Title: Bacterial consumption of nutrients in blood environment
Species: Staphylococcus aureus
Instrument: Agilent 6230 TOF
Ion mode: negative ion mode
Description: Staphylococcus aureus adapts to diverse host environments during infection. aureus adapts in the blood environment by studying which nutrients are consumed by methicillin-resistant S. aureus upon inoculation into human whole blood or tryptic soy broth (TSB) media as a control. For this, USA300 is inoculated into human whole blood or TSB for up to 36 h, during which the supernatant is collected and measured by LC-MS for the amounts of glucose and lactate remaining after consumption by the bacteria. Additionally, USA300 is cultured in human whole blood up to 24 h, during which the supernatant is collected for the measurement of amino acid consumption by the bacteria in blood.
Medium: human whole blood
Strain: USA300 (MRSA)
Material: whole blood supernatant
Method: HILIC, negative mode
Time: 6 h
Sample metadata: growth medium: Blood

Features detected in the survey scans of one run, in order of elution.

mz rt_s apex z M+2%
276.924 1303 8.5e3 - -
396.910 1303 7.2e3 - -
446.881 1303 6.2e3 - -
362.932 1304 8.2e3 - -
205.959 1304 7.4e3 - -
284.947 1304 6.4e3 - -
490.870 1304 6.3e3 - -
362.887 1306 1.5e4 - -
211.958 1306 9.9e3 - -
582.837 1306 6.6e3 - -
566.858 1307 8.7e3 - -
294.947 1307 7.5e3 - -
258.920 1308 8.6e3 - -
283.005 1308 6.6e3 - -
450.855 1308 6.5e3 - -
484.869 1309 7.4e3 - -
352.912 1310 7.8e3 - -
360.886 1310 6.8e3 - -
462.850 1310 6.6e3 - -
1021.643 1311 1.1e4 - -
498.839 1311 6.9e3 - -
438.882 1312 1.0e4 - -
175.962 1312 7.4e3 - -
424.887 1312 6.4e3 - -
90.129 1313 1.6e4 - -
236.947 1313 7.2e3 - -
374.910 1314 6.3e3 - -
195.934 1316 6.4e3 - -
322.920 1316 6.2e3 - -
281.005 1317 9.1e3 - -
506.866 1317 8.6e3 - -
283.001 1317 6.4e3 - -
656.880 1318 9.6e3 - -
1037.997 1318 9.2e3 - -
446.875 1318 7.3e3 - -
484.876 1318 7.0e3 - -
354.919 1319 8.0e3 - -
398.902 1319 7.4e3 - -
522.832 1320 8.9e3 - -
456.868 1320 7.5e3 - -
